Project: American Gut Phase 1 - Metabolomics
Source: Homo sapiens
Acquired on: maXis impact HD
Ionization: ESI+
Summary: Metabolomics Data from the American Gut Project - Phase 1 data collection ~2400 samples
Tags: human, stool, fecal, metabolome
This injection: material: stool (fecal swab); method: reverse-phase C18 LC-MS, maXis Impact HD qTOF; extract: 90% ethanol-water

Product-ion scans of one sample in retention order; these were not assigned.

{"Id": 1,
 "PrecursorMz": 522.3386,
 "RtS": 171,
 "masses": [503.306,520.333,133.086,89.060,177.113,504.310,221.139,271.131,505.312,265.165,522.338,309.192,87.044,134.090],
 "heights": [999,891,469,416,223,221,79,60,52,46,43,36,32,30]}

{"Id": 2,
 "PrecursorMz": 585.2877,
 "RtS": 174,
 "masses": [585.289,583.295,177.112,541.254,435.201,111.074,293.152,316.158,89.060,547.330,583.183,208.081],
 "heights": [999,97,8,7,7,6,6,6,5,5,5,5]}

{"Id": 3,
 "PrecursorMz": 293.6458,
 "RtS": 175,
 "masses": [271.132,233.070,277.098,207.055,189.044,145.018,249.119,251.080,163.028,161.066,183.080,196.088,205.091,218.097],
 "heights": [999,622,485,451,400,357,338,326,210,166,159,142,119,113]}

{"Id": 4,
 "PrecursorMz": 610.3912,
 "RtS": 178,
 "masses": [608.386,591.360,133.086,89.060,592.363,177.112,610.392,221.139,593.366,87.045,265.164,315.157],
 "heights": [999,474,251,238,129,124,69,40,29,26,22,21]}

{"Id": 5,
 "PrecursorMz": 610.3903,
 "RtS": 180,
 "masses": [608.385,591.359,133.086,89.060,592.362,177.113,610.389,87.045,593.365,221.139,265.166,131.071,309.191],
 "heights": [999,471,318,310,131,131,64,38,32,29,26,23,22]}

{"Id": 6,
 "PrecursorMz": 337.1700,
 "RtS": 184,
 "masses": [337.170,89.060,133.085,315.158,233.070,144.078,188.104,189.044,166.091,251.081,210.117,277.096,218.099,207.054],
 "heights": [999,158,81,81,61,48,46,43,42,37,37,37,31,30]}

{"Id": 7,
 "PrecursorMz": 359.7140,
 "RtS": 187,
 "masses": [89.061,166.091,133.086,144.078,188.103,351.202,210.118,177.112,232.131,233.070,277.096,189.043,337.167,207.055],
 "heights": [999,586,476,375,362,352,267,228,174,169,145,144,143,132]}

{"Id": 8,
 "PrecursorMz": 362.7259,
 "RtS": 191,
 "masses": [89.060,133.086,177.112,155.100,102.068,124.081,80.055,199.125,221.140,146.094,87.045,90.064,134.091,164.105],
 "heights": [999,929,450,321,265,176,169,127,107,94,72,55,49,40]}

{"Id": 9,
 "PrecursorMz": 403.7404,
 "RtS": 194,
 "masses": [89.060,133.086,166.090,395.227,177.111,188.105,144.077,210.118,232.132,384.239,395.728,221.139,384.740,265.163],
 "heights": [999,629,398,397,369,348,273,215,174,157,149,130,119,97]}

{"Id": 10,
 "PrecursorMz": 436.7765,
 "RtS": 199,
 "masses": [89.060,133.086,177.113,221.140,435.223,199.127,155.099,166.091,144.079,243.153,265.166,188.104,210.115,428.264],
 "heights": [999,950,633,355,308,292,213,168,153,142,128,120,119,93]}

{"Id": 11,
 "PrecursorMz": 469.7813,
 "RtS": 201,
 "masses": [133.086,89.060,461.267,177.112,166.091,144.078,221.139,188.102,458.790,210.116,254.146,232.128,450.278,461.773],
 "heights": [999,886,728,615,369,361,344,291,246,233,209,195,181,170]}

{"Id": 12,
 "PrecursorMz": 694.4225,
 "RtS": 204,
 "masses": [694.420,87.045,677.391,133.087,89.061,678.382,219.124,175.100,177.113,131.069,678.420,691.857,301.156,659.316],
 "heights": [999,224,182,88,71,51,47,44,41,41,40,30,25,22]}

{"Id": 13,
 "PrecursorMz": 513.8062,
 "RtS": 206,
 "masses": [89.060,133.086,177.113,505.292,505.794,513.803,254.142,210.117,221.139,166.093,232.131,188.104,502.811,144.078],
 "heights": [999,757,546,445,367,348,248,235,219,218,199,191,163,160]}

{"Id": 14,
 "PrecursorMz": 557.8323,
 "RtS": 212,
 "masses": [133.086,89.060,557.832,177.113,549.320,549.822,547.342,546.840,144.078,221.138,254.144,232.130,210.117,188.102],
 "heights": [999,556,464,464,436,339,275,259,206,180,174,172,168,132]}

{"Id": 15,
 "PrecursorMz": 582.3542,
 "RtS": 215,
 "masses": [89.060,133.086,177.112,221.139,199.125,243.154,155.099,579.844,124.080,571.340,580.343,102.067,87.043,571.834],
 "heights": [999,935,767,357,280,245,197,174,139,132,121,115,112,112]}

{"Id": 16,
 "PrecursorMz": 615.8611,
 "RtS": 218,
 "masses": [89.060,133.086,177.114,221.137,199.126,612.877,613.384,254.141,210.119,265.165,243.154,604.371,144.078,146.095],
 "heights": [999,979,453,254,201,184,137,129,126,113,110,100,97,96]}

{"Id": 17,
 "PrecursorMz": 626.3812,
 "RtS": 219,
 "masses": [133.086,89.060,623.034,177.112,221.142,199.126,155.099,243.155,265.166,624.034,623.877,624.370,102.068,131.070],
 "heights": [999,684,629,448,287,250,228,169,164,135,108,108,102,101]}

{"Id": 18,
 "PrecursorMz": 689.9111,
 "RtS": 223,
 "masses": [689.913,687.433,133.086,89.060,687.936,678.921,177.113,221.142,681.401,681.893,679.419,146.094,144.080,117.092],
 "heights": [999,858,790,667,562,445,388,213,164,163,155,137,133,129]}

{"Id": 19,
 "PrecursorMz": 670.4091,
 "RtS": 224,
 "masses": [133.086,89.059,177.115,221.140,199.125,265.164,155.099,80.055,668.399,659.389,667.909,175.093,668.895,243.154],
 "heights": [999,675,391,364,244,221,195,194,174,164,160,127,123,100]}

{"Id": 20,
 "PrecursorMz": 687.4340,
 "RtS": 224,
 "masses": [89.060,133.085,678.917,177.113,687.430,679.420,124.084,679.938,87.045,276.157,685.353,681.392,188.106,221.141],
 "heights": [999,688,602,584,351,191,154,143,137,131,131,127,116,116]}

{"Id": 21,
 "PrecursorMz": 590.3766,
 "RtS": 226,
 "masses": [343.166,344.172,345.177,468.252,115.077,590.371,285.160,467.240,469.259,211.123,466.234,225.140,470.263,271.145],
 "heights": [999,497,95,61,58,58,53,44,43,34,32,30,29,27]}

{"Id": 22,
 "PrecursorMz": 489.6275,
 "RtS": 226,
 "masses": [133.086,177.112,89.060,102.067,199.125,188.108,144.078,166.092,221.137,124.082,80.057,232.132,210.118,243.153],
 "heights": [999,830,812,359,257,204,181,170,170,153,147,146,135,128]}

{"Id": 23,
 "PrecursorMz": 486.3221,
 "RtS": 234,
 "masses": [486.321,424.283,221.146,121.064,468.304,187.114,261.178,469.288,181.120,205.938,177.120,426.318,306.688,454.078],
 "heights": [999,35,29,17,15,14,13,13,13,13,12,12,12,12]}

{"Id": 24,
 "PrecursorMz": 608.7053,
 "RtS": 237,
 "masses": [180.102,133.087,303.169,177.111,89.059,221.140,304.173,124.080,199.126,102.068,181.106,155.100,168.106,265.167],
 "heights": [999,897,531,476,440,304,273,231,231,197,164,145,134,124]}

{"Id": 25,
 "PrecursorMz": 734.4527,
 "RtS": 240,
 "masses": [215.128,734.450,303.179,133.085,717.419,177.111,347.205,268.096,323.155,301.150,391.229,405.146,216.129,87.045],
 "heights": [999,744,180,171,156,147,143,123,115,102,93,93,89,84]}

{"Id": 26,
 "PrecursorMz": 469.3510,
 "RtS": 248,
 "masses": [427.242,428.248,429.260,379.308,397.319,159.116,467.273,451.343,433.326,80.056,215.133,199.127,251.184,255.213],
 "heights": [999,226,177,131,103,77,77,73,71,68,63,62,62,62]}

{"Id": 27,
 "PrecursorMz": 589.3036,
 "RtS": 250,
 "masses": [466.230,589.298,465.227,464.216,347.192,133.084,333.183,102.070,467.235,406.214,407.214,346.189,199.132,392.196],
 "heights": [999,821,698,592,271,254,249,212,199,195,189,182,171,171]}

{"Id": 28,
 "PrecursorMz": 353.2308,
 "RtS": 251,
 "masses": [353.230,233.114,82.871,327.819,161.137,239.128,179.071,323.176,171.016,201.120,233.063,125.061,194.859,288.105],
 "heights": [999,152,111,90,88,85,81,81,76,72,69,67,67,67]}

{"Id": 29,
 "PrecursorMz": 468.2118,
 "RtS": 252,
 "masses": [468.211,431.315,89.059,128.071,335.169,408.196,453.308,303.176,407.244,430.282,257.166,428.256,175.096,447.314],
 "heights": [999,281,233,206,196,185,185,179,179,175,158,151,148,148]}

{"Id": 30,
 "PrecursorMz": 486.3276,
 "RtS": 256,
 "masses": [486.324,143.106,470.329,469.309,144.112,472.342,89.062,484.261,471.334,131.088,373.233,249.178,289.199,168.104],
 "heights": [999,940,625,437,273,243,239,235,231,206,193,185,180,172]}

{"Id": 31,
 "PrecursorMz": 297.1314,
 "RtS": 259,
 "masses": [297.132,95.085,295.148,237.112,215.125,84.082,177.090,234.104,161.115,277.220,187.077,199.067,143.030,290.207],
 "heights": [999,391,149,138,103,96,90,90,85,85,83,77,70,70]}

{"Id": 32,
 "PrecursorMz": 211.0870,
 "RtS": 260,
 "masses": [211.085,193.075,169.074,151.111,195.129,194.073,185.070,125.965,203.057,181.093,192.061,174.083,184.097,164.150],
 "heights": [999,263,115,83,66,58,48,45,42,37,35,34,30,29]}

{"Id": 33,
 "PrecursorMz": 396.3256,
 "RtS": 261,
 "masses": [396.328,130.086,325.200,277.169,377.282,201.136,168.105,225.004,244.213,330.247,379.315,160.076,175.143,163.042],
 "heights": [999,35,34,32,32,27,24,24,24,24,24,23,23,21]}

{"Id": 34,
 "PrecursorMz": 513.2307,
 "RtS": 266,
 "masses": [513.236,119.085,461.279,511.215,168.107,453.217,457.297,511.323,161.098,381.302,183.121,223.144,333.161,393.192],
 "heights": [999,140,132,119,113,107,105,102,98,94,90,90,86,84]}

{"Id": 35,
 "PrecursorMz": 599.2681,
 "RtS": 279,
 "masses": [599.268,597.301,217.160,89.059,479.222,539.242,540.264,596.318,133.086,464.209,539.279,407.202,83.048,266.833],
 "heights": [999,232,218,205,202,202,172,172,143,127,118,116,113,113]}

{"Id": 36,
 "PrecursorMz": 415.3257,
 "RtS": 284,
 "masses": [159.117,273.218,161.130,398.310,281.230,147.118,121.100,413.256,173.133,138.964,259.172,364.060,116.147,253.195],
 "heights": [999,974,863,715,703,666,555,555,542,493,493,481,456,456]}

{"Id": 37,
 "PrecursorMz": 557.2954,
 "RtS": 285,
 "masses": [557.295,215.127,135.118,159.117,555.385,201.163,554.328,289.157,555.357,89.061,191.104,133.088,185.137,375.025],
 "heights": [999,133,121,103,103,101,93,89,89,83,75,73,71,71]}

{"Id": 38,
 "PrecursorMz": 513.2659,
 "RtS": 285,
 "masses": [513.267,511.312,511.245,425.202,380.707,453.326,110.058,275.113,163.079,193.113,314.734,479.339,149.099,351.219],
 "heights": [999,216,174,113,108,108,105,103,95,95,95,95,92,92]}

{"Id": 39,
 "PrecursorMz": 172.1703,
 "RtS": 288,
 "masses": [172.168,150.952,102.970,88.077,102.092,131.935,131.003],
 "heights": [999,103,91,79,62,50,47]}

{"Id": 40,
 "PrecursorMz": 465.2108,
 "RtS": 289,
 "masses": [465.207,145.101,405.186,187.148,285.149,427.266,407.204,175.115,203.148,462.370,463.260,201.166,299.152,183.232],
 "heights": [999,223,223,175,164,149,129,126,126,126,126,111,111,109]}

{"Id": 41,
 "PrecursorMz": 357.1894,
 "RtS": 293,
 "masses": [357.189,355.265,337.251,309.267,323.218,109.103,245.158,355.127,256.228,90.910,339.236,261.187,313.165,101.076],
 "heights": [999,163,77,74,58,50,50,50,47,44,44,41,40,39]}

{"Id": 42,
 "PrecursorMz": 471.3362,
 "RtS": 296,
 "masses": [171.139,453.307,172.143,454.307,471.335,89.060,133.086],
 "heights": [999,124,120,48,35,30,28]}

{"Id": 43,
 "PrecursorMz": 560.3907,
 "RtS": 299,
 "masses": [171.139,558.385,541.360,172.141,133.087,542.361,89.060,177.111,560.389],
 "heights": [999,327,157,96,49,40,39,22,21]}

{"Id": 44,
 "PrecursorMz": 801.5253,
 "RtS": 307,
 "masses": [411.250,412.254,413.266,414.268,799.512,801.532],
 "heights": [999,255,248,58,44,27]}

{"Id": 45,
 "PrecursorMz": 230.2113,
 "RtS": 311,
 "masses": [230.211,202.218,212.202,203.222,123.118,85.099,184.205,141.117],
 "heights": [999,554,245,232,80,75,56,48]}

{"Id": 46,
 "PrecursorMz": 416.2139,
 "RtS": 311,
 "masses": [119.086,120.089,135.081,416.219,136.084,107.084,355.259,91.054,145.101],
 "heights": [999,162,127,30,30,25,24,23,21]}

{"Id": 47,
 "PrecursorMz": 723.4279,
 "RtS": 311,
 "masses": [411.251,413.263,412.257,337.232,355.260,391.281,414.269,721.424,338.236,356.261,373.274,374.280,407.300,181.101],
 "heights": [999,326,250,234,92,75,58,52,30,30,27,27,26,25]}

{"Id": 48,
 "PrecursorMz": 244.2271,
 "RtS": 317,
 "masses": [202.219,244.225,184.209,226.216,83.051,203.224,155.970,209.132,226.750,86.105,225.239,240.104,174.150,81.071],
 "heights": [999,794,173,170,123,108,85,82,82,79,76,73,70,67]}

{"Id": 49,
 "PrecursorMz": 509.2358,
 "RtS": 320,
 "masses": [509.234,449.218,450.212,131.090,506.371,135.115,389.191,128.067,206.968,225.019,147.113,473.366,391.242,135.080],
 "heights": [999,164,147,140,131,121,121,109,105,100,90,90,86,83]}

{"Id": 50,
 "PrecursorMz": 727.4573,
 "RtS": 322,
 "masses": [415.280,416.283,725.337,724.323,358.283,433.292,357.275,89.060,485.254,413.263,417.288,434.308,704.296,297.238],
 "heights": [999,451,100,90,79,69,52,43,38,37,36,29,29,29]}

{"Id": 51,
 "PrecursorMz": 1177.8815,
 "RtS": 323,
 "masses": [357.279,785.592,358.281,786.597,375.288,339.268,787.601,359.287,376.289,783.578,393.299],
 "heights": [999,347,224,167,118,66,44,33,22,21,21]}

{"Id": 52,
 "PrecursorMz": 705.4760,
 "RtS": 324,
 "masses": [357.278,355.263,373.274,358.283,337.254,356.267,374.278,375.290,339.270,215.180,338.254,359.286,247.172,261.185],
 "heights": [999,551,495,214,154,115,92,71,64,63,56,48,45,42]}

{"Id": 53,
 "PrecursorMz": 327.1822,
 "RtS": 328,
 "masses": [327.178,91.057,285.161,277.124,175.081,200.156,109.065,282.274,99.078,170.105,95.054,147.106,237.075,125.096],
 "heights": [999,130,77,60,59,54,50,49,46,44,43,43,43,42]}

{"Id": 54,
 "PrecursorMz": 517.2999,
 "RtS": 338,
 "masses": [517.298,199.170,459.298,515.305,319.142,461.253,200.169,319.222,171.116,177.158,133.088,231.175,429.245,473.273],
 "heights": [999,90,72,22,22,19,19,18,16,16,15,15,14,13]}

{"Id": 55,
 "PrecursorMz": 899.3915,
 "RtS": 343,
 "masses": [899.398,897.412,837.391,840.364,335.241,839.377,397.239,337.230,719.320,277.196,895.161,659.311,259.140,718.426],
 "heights": [999,809,330,210,181,176,131,120,118,111,111,102,99,99]}

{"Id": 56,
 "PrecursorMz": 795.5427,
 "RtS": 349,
 "masses": [795.545,793.449,792.466,791.599,454.292,495.264,737.343,497.284,793.951,171.143,243.154,557.296,793.508,268.150],
 "heights": [999,56,45,44,41,31,31,25,24,24,23,23,22,21]}

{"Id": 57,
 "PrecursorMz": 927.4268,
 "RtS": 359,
 "masses": [927.422,925.431,867.415,865.414,365.249,165.068,685.352,209.132,507.284,826.550,869.388,687.333,627.344,907.484],
 "heights": [999,487,149,145,117,91,89,88,86,86,84,80,79,79]}

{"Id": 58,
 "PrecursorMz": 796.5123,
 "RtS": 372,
 "masses": [796.512,793.478,793.978,794.478,227.202,794.978,133.086,792.561,595.327,89.060,228.203,177.112,221.136],
 "heights": [999,133,109,51,32,27,26,26,24,20,19,16,13]}

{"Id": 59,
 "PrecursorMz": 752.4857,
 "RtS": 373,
 "masses": [752.486,749.953,749.453,551.304,89.060,133.086,227.201,750.451,177.112,228.205],
 "heights": [999,47,45,34,26,25,24,24,19,17]}

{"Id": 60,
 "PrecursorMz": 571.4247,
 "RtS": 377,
 "masses": [227.201,228.205,553.395,571.426,554.398,133.086,89.060],
 "heights": [999,150,134,78,44,44,41]}

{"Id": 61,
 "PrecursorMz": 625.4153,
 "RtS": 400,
 "masses": [622.028,227.201,623.031,540.004,89.060,228.203,477.989,455.986,393.969,247.934,558.016,289.946,245.938,331.953],
 "heights": [999,632,241,76,63,61,58,46,46,37,36,36,36,36]}

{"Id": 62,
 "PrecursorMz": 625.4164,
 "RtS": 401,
 "masses": [622.029,227.201,623.033,540.006,245.940,331.954,393.969,228.205,477.991,269.938,558.018,89.060,413.975,287.947],
 "heights": [999,530,280,87,55,50,50,46,46,42,36,36,32,31]}

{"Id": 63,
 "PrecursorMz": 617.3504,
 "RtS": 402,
 "masses": [617.352,540.008,229.922,269.936,228.914,558.016,133.087,89.058,245.935,321.247,247.932,614.376,227.927,477.989],
 "heights": [999,126,87,74,73,73,72,71,66,64,62,61,57,57]}

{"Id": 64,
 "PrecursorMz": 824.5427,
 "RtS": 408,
 "masses": [824.544,255.234,256.236,595.327,820.589,257.240],
 "heights": [999,38,31,27,21,12]}

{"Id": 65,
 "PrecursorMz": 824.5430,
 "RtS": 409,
 "masses": [824.543,255.231,820.595,256.235,595.331,257.239],
 "heights": [999,39,27,25,23,17]}

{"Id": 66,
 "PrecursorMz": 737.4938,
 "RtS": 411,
 "masses": [735.488,737.494],
 "heights": [999,103]}

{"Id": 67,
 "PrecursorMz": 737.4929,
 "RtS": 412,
 "masses": [735.487,737.494],
 "heights": [999,101]}

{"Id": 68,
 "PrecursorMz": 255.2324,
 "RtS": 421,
 "masses": [255.234,123.077,133.873,131.096,214.259,239.138],
 "heights": [999,115,107,87,87,71]}

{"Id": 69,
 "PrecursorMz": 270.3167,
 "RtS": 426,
 "masses": [270.319,253.180,138.022,85.101,162.124,172.088,98.108,109.102,191.180],
 "heights": [999,96,93,75,67,67,62,49,47]}

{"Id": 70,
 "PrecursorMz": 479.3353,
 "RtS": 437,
 "masses": [479.334,133.085,89.061,177.113,283.183,141.164,269.250,165.091,283.263,309.745,463.377,206.116,194.120,135.099],
 "heights": [999,142,104,92,88,51,51,49,43,40,36,35,34,29]}

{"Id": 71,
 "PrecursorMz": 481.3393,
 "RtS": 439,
 "masses": [283.261,89.060,284.267,479.336,133.086,177.112,285.274,221.140,265.164,161.117,124.086,102.070,175.080,479.412],
 "heights": [999,328,284,239,238,221,109,100,91,79,78,69,68,65]}

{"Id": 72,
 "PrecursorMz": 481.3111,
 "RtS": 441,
 "masses": [283.264,481.309,284.268,89.060,177.112,199.172,133.088,155.099,124.083,239.237,199.125,478.300,171.139,146.102],
 "heights": [999,876,251,230,93,86,60,57,43,34,32,31,28,26]}

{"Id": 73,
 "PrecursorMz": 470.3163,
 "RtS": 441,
 "masses": [283.263,470.317,284.267,239.238,189.116,423.353,177.113,467.367,467.536,81.073,166.092,109.102,87.043,239.145],
 "heights": [999,441,202,147,140,104,89,81,80,76,72,67,66,59]}

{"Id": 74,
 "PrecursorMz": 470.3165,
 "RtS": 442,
 "masses": [283.265,470.314,284.269,467.369,240.246,89.058,467.549,199.131,85.101,189.112,398.270,93.071,397.249,133.083],
 "heights": [999,458,216,80,78,69,67,63,60,57,52,51,48,46]}

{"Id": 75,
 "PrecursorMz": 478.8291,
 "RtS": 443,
 "masses": [255.232,283.264,284.276,256.241,133.086,172.113,257.236,477.313,89.059,207.133,331.290,470.318,407.327,102.068],
 "heights": [999,404,80,78,58,53,49,49,46,41,38,38,36,34]}

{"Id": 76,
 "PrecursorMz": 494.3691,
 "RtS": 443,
 "masses": [255.232,256.236,494.370,449.352,283.266,491.282,97.072,199.128,163.117,307.316,377.294,492.435,327.182,133.085],
 "heights": [999,197,136,47,41,36,36,35,33,30,30,30,29,28]}

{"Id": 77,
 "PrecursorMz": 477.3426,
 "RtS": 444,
 "masses": [255.233,256.234,283.264,109.100,475.351,240.201,434.042,83.087,363.799,175.093,305.286,98.984,233.174,139.081],
 "heights": [999,115,109,34,34,32,29,28,28,27,26,23,23,22]}

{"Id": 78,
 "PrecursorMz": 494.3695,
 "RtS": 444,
 "masses": [255.233,256.235,97.101,283.260,177.116,322.339,492.545,93.073,87.045,131.085,149.137,233.201,101.062,330.319],
 "heights": [999,130,63,60,53,50,50,47,45,45,40,40,39,39]}

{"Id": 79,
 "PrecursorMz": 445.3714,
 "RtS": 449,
 "masses": [283.264,284.269,165.093,427.349,123.114,135.119,209.102,192.146,193.195,400.342,157.127,425.352,427.278,99.080],
 "heights": [999,225,109,90,87,68,65,63,63,61,60,48,48,46]}

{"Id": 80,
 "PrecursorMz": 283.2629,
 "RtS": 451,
 "masses": [283.263,135.070,240.265,116.105,195.166,228.243,235.993,114.092,109.101,204.937,85.102,84.081,205.071,168.177],
 "heights": [999,18,18,15,14,14,13,12,12,12,11,10,10,9]}

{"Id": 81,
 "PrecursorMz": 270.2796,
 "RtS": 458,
 "masses": [270.278,85.099,172.179,86.102,116.107,88.077,124.120,175.094,95.085,121.105,97.058,260.892,159.008,189.114],
 "heights": [999,34,16,16,16,15,15,15,12,12,11,10,10,9]}

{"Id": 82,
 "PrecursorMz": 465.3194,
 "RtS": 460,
 "masses": [465.318,405.297,239.151,165.090,463.341,255.237,463.304,463.375,205.199,165.027,243.183,173.158,135.072,133.088],
 "heights": [999,177,90,78,75,69,68,68,64,56,55,53,52,50]}

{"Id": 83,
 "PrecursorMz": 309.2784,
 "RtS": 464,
 "masses": [309.282,83.086,270.282,197.138,195.081,233.102,120.073,170.081,126.055,159.116,273.891,165.090,146.050,268.256],
 "heights": [999,165,155,92,86,86,82,79,73,73,73,66,63,63]}

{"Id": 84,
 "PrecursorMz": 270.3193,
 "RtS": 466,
 "masses": [270.316,211.108,85.104,116.996],
 "heights": [999,74,67,45]}

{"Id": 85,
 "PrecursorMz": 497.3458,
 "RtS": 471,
 "masses": [497.345,494.566,227.201,171.138,494.312,495.561,311.296,494.813,495.810,228.197,495.385,494.868,495.323,437.915],
 "heights": [999,195,182,169,159,82,80,58,58,50,49,46,46,45]}

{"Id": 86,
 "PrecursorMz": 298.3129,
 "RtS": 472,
 "masses": [298.312,256.263,257.262,154.088,93.859,98.091,133.100,259.277,162.132,232.879,296.300],
 "heights": [999,761,178,110,102,85,76,76,71,59,54]}

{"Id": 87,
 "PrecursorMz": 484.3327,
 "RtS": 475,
 "masses": [311.295,312.298,267.270,482.396,89.059,173.154,133.087,83.086,481.349,464.394,221.136,188.101,131.072,85.102],
 "heights": [999,199,116,83,63,50,49,41,41,40,40,35,34,33]}

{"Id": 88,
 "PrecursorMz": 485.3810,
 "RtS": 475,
 "masses": [485.382,311.297,312.302,482.395,95.085,210.120,89.061,483.361,133.085,173.148,267.269,483.401,87.045,111.116],
 "heights": [999,337,70,36,24,24,23,23,21,21,19,18,14,14]}

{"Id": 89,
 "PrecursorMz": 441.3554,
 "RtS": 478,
 "masses": [441.356,311.292,438.497,439.504,425.350,267.268,153.127,163.156,109.103,207.179,438.757,164.947,315.074,439.211],
 "heights": [999,191,124,99,75,72,50,46,43,41,41,40,38,38]}

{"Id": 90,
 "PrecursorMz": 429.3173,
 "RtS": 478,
 "masses": [311.294,89.060,133.086,353.221,426.776,427.355,81.068,411.365,123.120,312.303,155.096,221.165,87.046,177.111],
 "heights": [999,412,209,152,140,140,120,117,100,100,97,97,83,83]}

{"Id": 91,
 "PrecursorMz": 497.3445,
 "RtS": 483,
 "masses": [497.342,494.566,311.295,495.564,155.004,317.318,459.339,366.019,231.057,481.392,98.984,229.054,95.085,495.525],
 "heights": [999,338,286,232,71,57,49,42,37,34,33,32,30,28]}
